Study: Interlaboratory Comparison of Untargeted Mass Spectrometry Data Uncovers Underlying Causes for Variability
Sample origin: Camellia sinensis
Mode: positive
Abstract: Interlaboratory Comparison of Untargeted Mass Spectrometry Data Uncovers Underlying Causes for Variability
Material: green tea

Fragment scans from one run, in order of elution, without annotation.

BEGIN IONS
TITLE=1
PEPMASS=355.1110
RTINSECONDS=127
81.073 8
112.075 31
113.059 10
123.047 9
139.040 54
147.044 10
151.039 19
153.016 31
158.081 12
163.037 18
163.046 10
177.055 14
178.022 12
178.057 11
189.020 11
192.103 9
193.052 100
194.051 18
206.943 20
210.963 10
216.024 8
216.036 16
235.959 9
248.086 12
251.081 9
275.023 8
276.000 8
314.929 17
315.966 16
325.077 9
335.988 11
338.109 9
END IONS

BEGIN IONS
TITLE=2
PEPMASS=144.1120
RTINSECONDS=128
71.049 15
84.045 23
84.081 29
112.076 100
113.080 8
119.050 4
END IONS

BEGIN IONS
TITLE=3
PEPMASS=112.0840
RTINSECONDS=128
72.938 9
84.045 100
84.081 7
85.101 4
89.032 3
END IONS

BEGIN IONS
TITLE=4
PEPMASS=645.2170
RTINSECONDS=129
158.082 5
175.108 100
176.111 8
195.088 4
301.070 6
319.082 19
320.085 3
471.092 18
472.096 4
END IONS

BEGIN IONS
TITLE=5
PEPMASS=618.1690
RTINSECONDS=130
139.040 4
148.061 5
151.040 16
153.019 5
163.040 23
175.037 3
195.088 9
301.071 100
302.073 15
319.081 55
320.085 9
321.057 5
471.092 89
472.096 20
473.104 3
END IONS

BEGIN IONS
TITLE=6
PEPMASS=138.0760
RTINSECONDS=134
69.045 17
83.061 31
98.962 8
109.041 10
110.072 100
111.055 7
111.077 5
122.024 6
123.044 22
END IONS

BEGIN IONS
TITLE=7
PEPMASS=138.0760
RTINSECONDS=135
69.045 16
83.061 25
96.963 4
97.041 5
98.963 15
98.985 12
100.958 4
109.041 11
110.072 100
111.045 5
111.059 4
111.074 6
121.028 6
122.037 3
123.042 23
END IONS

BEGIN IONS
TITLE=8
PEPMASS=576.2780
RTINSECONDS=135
205.050 4
250.108 100
251.112 15
262.108 6
384.144 24
385.147 6
402.155 46
403.159 10
END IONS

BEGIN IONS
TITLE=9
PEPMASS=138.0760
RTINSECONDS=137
69.045 22
80.974 4
83.060 23
95.049 5
97.039 6
97.064 13
98.962 31
98.985 20
100.957 6
109.039 11
110.072 100
111.044 9
111.057 9
111.068 4
111.077 4
121.029 8
122.035 8
123.043 30
END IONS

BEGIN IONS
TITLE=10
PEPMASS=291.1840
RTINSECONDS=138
73.027 12
84.081 16
94.934 7
97.030 16
115.038 19
123.045 28
131.050 69
133.053 13
139.039 54
144.104 30
147.043 10
147.054 7
151.040 6
158.082 16
161.131 36
164.045 6
165.057 7
170.999 18
197.055 7
202.061 16
202.124 100
203.070 10
203.129 12
217.048 11
221.022 7
231.034 7
231.067 24
231.148 79
232.151 13
247.062 9
249.042 6
259.014 7
259.060 7
273.040 7
273.071 10
277.073 11
END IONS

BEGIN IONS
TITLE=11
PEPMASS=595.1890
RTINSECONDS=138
313.072 14
325.070 12
337.071 11
355.081 17
379.082 25
391.082 6
397.092 6
409.092 28
410.096 7
415.101 14
421.092 16
427.103 30
428.106 7
433.113 32
434.116 8
439.102 27
440.106 7
457.113 100
458.117 26
475.124 31
476.126 8
481.114 23
482.118 7
499.124 22
500.128 7
511.124 24
512.126 8
523.125 23
524.129 7
529.134 14
541.135 30
542.138 10
559.145 35
560.148 12
577.156 32
578.159 11
END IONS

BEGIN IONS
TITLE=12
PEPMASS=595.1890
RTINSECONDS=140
271.061 9
283.058 10
313.072 43
314.074 9
325.072 10
331.081 11
337.072 17
355.080 18
367.082 15
379.081 20
380.085 7
397.091 16
409.092 21
415.102 38
416.107 7
421.091 12
427.103 22
433.113 100
434.115 21
439.102 21
451.123 7
457.113 78
458.117 21
475.124 25
476.126 8
481.113 18
499.123 17
511.123 17
523.122 16
529.134 11
541.134 24
559.145 25
560.148 8
577.154 28
578.159 8
579.170 7
END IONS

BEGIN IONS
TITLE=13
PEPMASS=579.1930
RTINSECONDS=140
250.106 5
283.061 5
289.069 4
313.071 21
314.073 4
337.071 11
367.082 15
368.085 3
379.079 8
397.092 14
398.094 3
413.087 5
415.102 30
416.105 8
425.086 4
433.113 100
434.117 27
435.118 5
443.098 5
455.096 3
461.107 6
467.096 4
473.107 4
485.106 5
497.114 5
509.109 4
515.118 5
527.118 6
545.128 9
563.137 9
END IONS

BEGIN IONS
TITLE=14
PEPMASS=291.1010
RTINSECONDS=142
123.045 44
124.048 4
139.040 100
139.075 5
140.043 8
147.045 16
165.055 21
207.066 14
END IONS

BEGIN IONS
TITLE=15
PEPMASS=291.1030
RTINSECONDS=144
123.045 45
124.049 4
139.040 100
139.074 4
140.043 8
147.045 16
151.040 3
165.055 21
207.066 15
END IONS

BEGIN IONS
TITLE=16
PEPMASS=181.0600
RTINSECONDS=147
56.940 4
95.975 6
97.969 100
98.963 15
98.972 7
100.932 5
100.956 5
113.964 7
135.044 7
139.038 5
141.960 42
163.040 15
164.043 4
165.018 13
END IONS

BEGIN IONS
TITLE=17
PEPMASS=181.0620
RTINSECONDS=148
56.941 5
95.973 7
97.969 100
98.962 22
98.981 3
100.934 9
100.957 5
113.965 14
139.036 6
141.960 51
163.041 6
165.019 14
END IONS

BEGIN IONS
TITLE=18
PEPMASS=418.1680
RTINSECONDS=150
177.055 3
205.050 15
250.108 100
251.111 16
262.107 12
274.108 4
327.087 6
355.082 4
400.139 15
401.142 4
END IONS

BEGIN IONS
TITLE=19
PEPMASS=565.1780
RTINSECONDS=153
325.072 9
337.071 5
349.071 5
355.082 7
379.082 25
380.085 5
391.082 16
392.083 4
397.091 7
409.093 65
410.096 16
427.103 100
428.106 24
429.108 5
433.093 8
439.103 5
445.113 11
446.111 4
451.103 4
457.112 15
463.101 6
469.113 7
475.114 13
481.113 31
482.117 9
493.113 15
494.116 4
499.124 31
500.128 9
511.124 67
512.128 20
513.130 4
529.135 50
530.137 15
547.145 33
548.147 10
END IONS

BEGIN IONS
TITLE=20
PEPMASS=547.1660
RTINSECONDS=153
139.038 7
153.020 18
175.109 21
325.067 14
361.068 7
367.089 9
379.082 36
385.093 8
391.077 12
391.094 12
392.086 8
397.087 13
403.100 15
404.097 7
409.095 63
410.097 14
421.088 9
427.103 100
428.107 34
433.087 7
445.092 8
451.104 24
457.123 7
463.102 11
469.114 18
475.102 12
481.113 60
482.119 29
493.100 15
493.124 14
499.123 49
500.126 13
511.125 86
512.125 37
529.134 68
530.136 16
END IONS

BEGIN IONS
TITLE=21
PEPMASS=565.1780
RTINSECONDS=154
325.070 15
337.069 10
355.082 10
379.082 44
380.083 11
391.081 22
397.091 46
398.096 11
409.092 77
410.095 19
415.101 21
421.093 15
427.102 100
428.106 24
433.092 14
439.104 16
445.110 43
446.115 11
451.103 26
457.110 43
458.115 13
469.113 47
470.116 15
475.111 21
481.112 56
482.116 18
493.112 39
494.116 11
499.124 49
500.125 13
511.124 91
512.128 28
529.134 82
530.137 27
547.145 61
548.148 18
END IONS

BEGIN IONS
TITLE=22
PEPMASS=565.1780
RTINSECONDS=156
250.109 14
325.072 21
337.070 16
355.083 18
379.080 59
391.082 20
397.092 75
398.096 18
409.091 83
410.094 16
415.102 29
421.091 25
427.102 83
428.106 19
433.093 20
439.102 34
445.113 75
446.114 17
451.102 42
457.112 79
458.116 26
469.112 86
470.116 23
475.105 20
481.113 70
482.116 20
493.113 56
494.116 17
499.123 64
500.128 18
511.124 100
512.126 24
529.134 100
530.138 33
547.145 89
548.147 22
END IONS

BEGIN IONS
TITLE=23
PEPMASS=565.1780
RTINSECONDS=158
325.070 15
355.082 20
379.081 51
380.083 12
391.080 19
397.092 66
398.095 18
403.081 10
409.092 61
410.094 17
415.103 27
421.094 28
427.103 60
428.103 17
433.093 16
439.102 31
445.112 70
446.118 11
451.103 44
457.111 87
458.116 21
469.114 75
470.112 19
475.107 15
481.113 48
482.115 16
493.113 54
494.117 16
499.125 51
500.125 14
511.122 69
512.130 20
529.135 100
530.137 27
547.145 83
548.146 24
END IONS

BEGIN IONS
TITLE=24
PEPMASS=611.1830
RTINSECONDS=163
85.028 16
129.054 6
139.040 17
151.039 5
153.019 10
161.090 4
163.040 9
175.109 84
250.106 11
287.055 52
287.089 5
288.058 10
301.071 6
303.051 100
304.054 24
305.056 4
317.070 7
318.072 5
319.035 6
319.053 8
353.059 5
362.977 4
407.072 4
414.167 8
415.152 4
425.090 7
431.103 11
439.107 6
441.077 4
443.094 4
449.098 4
449.119 4
481.095 14
534.124 5
535.148 8
547.076 4
END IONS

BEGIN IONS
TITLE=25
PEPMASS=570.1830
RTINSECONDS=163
205.049 11
250.108 100
251.111 15
262.107 48
263.111 8
400.138 21
401.143 4
END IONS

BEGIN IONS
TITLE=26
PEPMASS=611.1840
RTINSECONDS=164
85.028 8
123.043 4
129.056 6
139.040 15
145.046 5
153.019 8
163.041 4
175.107 30
176.108 4
176.119 3
275.053 3
287.055 64
287.091 6
288.046 5
288.065 6
289.076 5
303.050 100
304.056 18
353.072 3
399.103 5
407.086 5
425.082 6
425.099 5
431.094 7
439.089 3
439.113 3
443.101 6
459.096 3
465.097 4
465.116 4
565.109 3
565.155 3
570.165 5
579.172 16
593.129 4
END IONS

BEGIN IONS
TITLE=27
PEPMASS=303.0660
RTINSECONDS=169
111.009 7
133.030 5
139.040 7
153.019 36
161.024 6
177.055 6
179.035 100
180.038 10
203.034 12
287.055 24
288.059 3
END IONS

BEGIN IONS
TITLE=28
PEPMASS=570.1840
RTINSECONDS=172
139.039 5
205.050 7
217.050 7
238.108 14
250.108 67
251.111 11
262.108 100
263.111 16
327.086 9
355.082 22
356.085 5
400.139 60
401.143 15
402.143 3
418.151 3
END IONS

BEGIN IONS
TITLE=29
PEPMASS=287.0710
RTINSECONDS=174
123.045 43
125.023 5
139.040 100
147.044 11
153.019 52
163.037 9
165.055 17
204.959 8
206.938 4
206.976 5
207.066 11
208.976 6
245.095 7
273.077 6
END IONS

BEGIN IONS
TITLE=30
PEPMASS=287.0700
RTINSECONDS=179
121.029 17
123.043 8
139.039 100
140.044 4
151.040 8
153.019 23
158.083 42
159.082 3
163.039 21
165.056 4
196.134 47
197.135 4
205.050 15
206.937 5
206.970 3
231.067 4
241.050 7
241.199 3
242.139 24
243.143 5
261.042 4
271.063 3
END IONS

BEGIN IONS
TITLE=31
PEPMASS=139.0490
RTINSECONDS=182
55.018 5
56.963 3
60.986 4
65.040 8
66.043 4
68.997 3
69.042 3
80.975 22
81.039 3
83.064 4
93.032 6
95.052 3
97.967 6
98.962 91
98.984 100
99.960 5
100.957 27
102.013 45
110.073 19
111.045 36
111.072 3
115.058 11
120.025 3
121.029 20
121.969 7
123.081 3
125.024 4
128.062 6
END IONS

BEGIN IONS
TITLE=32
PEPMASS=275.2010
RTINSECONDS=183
114.104 8
115.087 7
121.104 5
124.051 5
128.119 25
129.103 37
131.051 29
135.085 6
139.040 42
144.084 15
151.039 8
152.905 16
163.042 6
170.915 7
174.971 5
175.922 25
189.055 6
193.905 5
193.931 43
195.937 10
201.049 6
201.140 53
202.123 100
203.059 6
203.126 13
214.085 11
215.074 9
217.048 6
219.149 46
220.154 7
229.099 15
231.074 6
233.052 5
244.147 19
257.094 12
258.162 43
END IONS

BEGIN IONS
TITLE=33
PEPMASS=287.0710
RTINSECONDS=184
123.044 15
139.039 100
140.044 5
151.038 6
153.021 9
162.029 6
163.040 22
163.074 5
165.021 5
179.068 7
205.050 22
206.050 7
227.110 8
229.050 5
231.066 8
241.048 7
247.060 5
255.101 8
259.060 6
269.041 5
END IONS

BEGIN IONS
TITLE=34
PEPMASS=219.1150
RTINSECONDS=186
58.065 4
91.052 4
119.050 20
129.070 9
131.088 14
132.016 10
133.102 5
134.955 7
135.046 5
136.932 33
140.084 9
141.072 9
142.065 5
145.067 5
149.023 4
157.064 13
158.077 8
159.082 26
160.085 5
161.027 8
161.100 5
163.036 12
168.079 6
169.064 14
174.067 27
175.076 17
178.122 23
186.062 9
188.084 6
189.092 100
190.094 11
191.033 6
191.106 10
201.090 45
202.095 10
209.068 7
END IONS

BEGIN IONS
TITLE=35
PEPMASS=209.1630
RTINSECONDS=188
84.961 10
93.070 12
95.049 53
95.087 16
96.962 27
99.047 12
107.091 18
109.064 17
121.064 9
121.103 35
123.083 10
125.060 11
125.099 14
126.952 16
128.954 24
133.101 15
135.117 9
147.117 10
149.097 22
149.130 17
151.073 32
151.112 12
153.054 35
153.093 28
162.064 18
165.127 100
167.071 14
168.075 10
169.906 20
175.150 18
177.165 40
182.073 12
190.098 15
191.106 10
191.143 26
195.176 9
END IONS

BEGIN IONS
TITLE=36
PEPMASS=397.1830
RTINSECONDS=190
137.060 52
139.038 4
151.076 7
161.063 5
191.070 6
201.095 4
215.108 5
225.087 5
243.102 20
244.105 4
255.100 5
273.112 100
274.114 19
296.986 15
297.098 5
308.105 7
317.115 6
325.107 8
333.109 5
335.126 12
336.132 6
337.142 6
338.008 9
339.121 5
349.144 7
351.122 26
352.135 5
354.146 44
355.148 13
356.023 10
361.142 7
366.144 5
367.143 4
367.159 7
379.152 20
380.157 5
END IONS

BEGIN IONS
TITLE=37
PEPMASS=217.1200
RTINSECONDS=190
83.050 9
89.060 4
101.060 8
111.045 50
112.048 4
127.076 6
129.056 4
155.071 100
156.074 8
173.081 67
174.084 7
177.092 6
199.097 6
END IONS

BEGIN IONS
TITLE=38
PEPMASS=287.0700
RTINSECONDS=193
111.006 10
114.950 8
123.044 17
137.061 11
139.040 54
147.044 7
149.061 11
151.039 8
151.077 9
153.019 30
161.061 11
163.038 47
163.073 100
164.075 8
165.056 7
174.969 7
175.077 7
177.091 23
187.037 6
189.055 8
195.081 15
205.049 14
206.950 7
207.098 18
223.078 16
225.116 7
227.105 37
229.050 6
231.064 11
239.125 8
245.043 10
249.042 9
249.093 6
255.102 33
256.099 8
259.060 7
END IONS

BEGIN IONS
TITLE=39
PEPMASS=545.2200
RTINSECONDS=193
139.040 39
153.020 45
163.039 18
207.100 8
291.039 6
315.050 17
319.082 9
325.066 7
333.058 6
347.076 32
367.082 6
379.084 11
384.071 11
385.072 10
385.097 13
391.074 9
393.099 8
397.088 7
403.102 100
409.089 29
409.109 12
411.107 12
427.104 36
433.095 7
459.112 15
465.107 8
465.131 9
477.120 13
483.126 21
495.129 49
505.041 9
511.118 7
513.133 30
513.153 13
517.101 25
531.148 21
END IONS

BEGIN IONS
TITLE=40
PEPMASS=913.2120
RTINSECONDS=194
123.045 100
124.049 7
139.040 28
151.040 21
163.040 8
167.034 21
273.076 32
274.079 6
285.076 26
286.078 5
289.071 23
290.072 4
301.071 45
302.074 8
303.086 5
319.082 6
423.107 14
424.113 4
439.101 19
440.105 6
443.098 4
455.097 14
456.099 4
457.113 16
458.115 6
459.094 4
471.093 18
472.097 6
573.138 4
593.130 9
594.138 4
609.126 11
END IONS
